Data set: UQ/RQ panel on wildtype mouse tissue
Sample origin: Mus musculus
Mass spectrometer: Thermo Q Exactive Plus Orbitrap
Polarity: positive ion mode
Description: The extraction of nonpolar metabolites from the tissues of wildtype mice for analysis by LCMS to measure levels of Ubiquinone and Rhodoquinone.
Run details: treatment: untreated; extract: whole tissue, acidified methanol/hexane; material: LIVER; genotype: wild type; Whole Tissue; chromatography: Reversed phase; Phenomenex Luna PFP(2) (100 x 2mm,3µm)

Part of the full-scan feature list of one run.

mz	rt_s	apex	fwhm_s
854.560	559	2.8e4	4
925.717	559	2.6e4	2
903.669	559	1.9e4	1
925.698	560	3.6e4	4
669.417	560	2.2e4	2
839.668	560	1.9e4	3
924.764	560	3.4e4	18
841.693	560	2.9e4	10
929.669	560	2.6e4	2
665.456	560	2.5e4	2
947.725	560	2.2e4	1
773.558	560	1.8e4	2
858.675	560	1.8e4	3
887.690	561	3.5e4	30
906.663	561	3.1e4	18
899.729	561	2.6e4	2
757.576	561	2.2e4	1
671.468	561	2.2e4	12
737.548	561	1.8e4	1
926.700	561	2.1e4	6
899.747	561	2.0e4	1
890.688	561	1.8e4	1
797.552	561	1.8e4	2
949.694	562	2.4e4	7
951.698	562	2.4e4	16
813.618	562	2.4e4	7
666.638	562	1.8e4	33
903.665	562	1.8e4	2
857.667	562	2.7e4	16
629.479	562	2.4e4	6
916.695	562	2.3e4	5
793.572	562	2.0e4	5
770.579	562	1.9e4	6
642.512	562	1.8e4	19
775.580	562	1.9e4	4
928.725	562	1.8e4	1
890.665	562	2.2e4	5
945.720	563	2.1e4	2
801.601	563	2.2e4	3
733.558	563	2.1e4	20
871.731	563	3.3e4	19
899.732	563	2.8e4	5
944.720	563	2.1e4	10
619.437	563	2.1e4	17
844.515	563	2.1e4	2
775.571	563	1.9e4	6
947.710	563	1.9e4	1
726.455	563	1.8e4	9
638.607	563	2.3e4	54
802.464	563	2.2e4	5
649.451	564	2.1e4	7
811.587	564	2.9e4	1
744.568	564	1.9e4	5
914.722	564	3.9e4	10
839.655	564	2.6e4	2
631.478	564	1.9e4	14
688.524	564	1.8e4	6
773.571	564	2.0e4	4
757.581	564	1.8e4	2
629.484	564	2.0e4	2
879.648	565	2.7e4	8
669.418	565	1.9e4	2
683.432	565	1.9e4	10
863.662	565	2.5e4	7
771.580	565	1.8e4	4
629.478	565	2.3e4	2
926.703	565	2.2e4	1
757.572	565	2.2e4	6
623.507	566	1.9e4	8
793.565	566	1.8e4	1
839.668	566	2.2e4	5
945.727	566	2.0e4	4
879.625	566	3.0e4	1
932.684	566	2.6e4	11
928.717	566	2.0e4	5
669.422	567	2.3e4	9
672.532	567	1.8e4	4
615.585	567	5.6e4	1
820.537	567	2.2e4	9
844.523	567	2.1e4	4
773.571	567	2.1e4	3
769.564	567	1.8e4	7
925.691	567	3.4e4	5
737.543	567	2.1e4	5
914.714	568	3.5e4	1
924.759	568	3.4e4	6
940.737	568	2.9e4	15
899.725	568	2.9e4	2
781.556	568	2.5e4	9
632.643	568	2.2e4	12
813.625	568	2.2e4	3
645.457	568	2.1e4	2
635.457	568	1.8e4	5
677.480	568	2.0e4	11
696.657	568	2.0e4	1
926.718	569	1.8e4	1
621.437	569	2.5e4	16
949.679	569	1.9e4	1
673.487	569	2.2e4	3
925.703	569	3.8e4	2
879.649	569	2.3e4	2
839.658	569	2.1e4	3
944.721	569	2.0e4	13
751.530	569	1.8e4	6
737.548	570	1.9e4	2
768.553	570	2.2e4	2
931.680	571	4.8e4	65
870.720	571	4.4e4	43
866.689	571	4.0e4	97
879.625	571	3.0e4	2
951.696	571	2.7e4	5
671.468	571	2.7e4	16
857.670	571	2.7e4	7
929.663	571	2.5e4	9
915.701	571	5.8e4	167
941.713	571	3.4e4	20
647.471	571	3.2e4	23
906.661	571	2.7e4	2
841.697	571	2.5e4	7
786.617	571	2.5e4	4
802.463	571	2.4e4	7
820.538	571	2.2e4	4
773.570	571	2.1e4	5
947.704	571	1.9e4	1
890.666	571	1.9e4	3
880.652	571	1.8e4	2
844.516	571	2.6e4	4
768.548	571	2.2e4	13
688.528	571	1.8e4	12
844.526	571	2.5e4	3
649.447	571	2.3e4	11
744.561	571	1.8e4	1
752.514	572	2.1e4	26
942.712	572	1.8e4	3
925.715	572	2.9e4	1
799.567	572	2.3e4	1
629.481	572	1.9e4	11
737.538	572	1.8e4	1
899.735	572	2.7e4	3
757.578	572	2.7e4	1
673.488	572	2.1e4	2
635.461	572	2.0e4	11
775.579	572	1.9e4	10
903.666	572	2.1e4	13
906.665	573	3.5e4	3
916.692	573	3.0e4	12
813.621	573	2.7e4	8
929.672	573	2.3e4	2
757.569	573	2.3e4	1
632.644	573	2.1e4	2
812.632	573	1.9e4	1
669.422	573	2.1e4	5
879.624	573	3.2e4	2
769.566	573	1.9e4	4
839.672	573	1.9e4	2
787.508	573	5.0e4	31
799.573	574	1.9e4	2
787.486	574	4.8e4	2
871.741	575	2.6e4	1
839.659	575	2.2e4	2
949.687	575	2.3e4	6
773.562	575	2.1e4	3
797.554	575	1.8e4	3
793.573	576	1.7e4	8
945.728	576	2.0e4	13
844.526	576	2.3e4	1
899.729	576	2.0e4	1
773.574	576	1.8e4	3
752.518	576	2.1e4	3
726.456	576	1.9e4	8
901.692	576	1.8e4	5
632.643	576	1.8e4	3
799.579	576	2.5e4	3
837.598	576	2.1e4	4
799.568	577	2.1e4	2
887.695	577	3.1e4	2
947.694	577	1.9e4	2
727.453	577	2.1e4	29
844.516	578	2.0e4	2
681.488	578	2.7e4	24
940.741	578	2.4e4	2
932.684	578	2.2e4	5
820.537	578	2.1e4	4
953.717	578	2.1e4	1
857.663	578	2.1e4	1
693.472	578	1.8e4	3
621.435	579	2.4e4	6
925.695	579	3.6e4	8
929.662	579	2.6e4	8
813.621	579	2.4e4	3
726.457	579	2.0e4	2
923.757	579	5.9e4	16
884.681	579	5.6e4	74
934.702	579	4.9e4	92
898.754	579	4.7e4	44
889.679	579	4.6e4	49
914.722	579	4.1e4	13
906.664	579	3.5e4	5
857.672	579	3.1e4	2
610.597	579	3.0e4	12
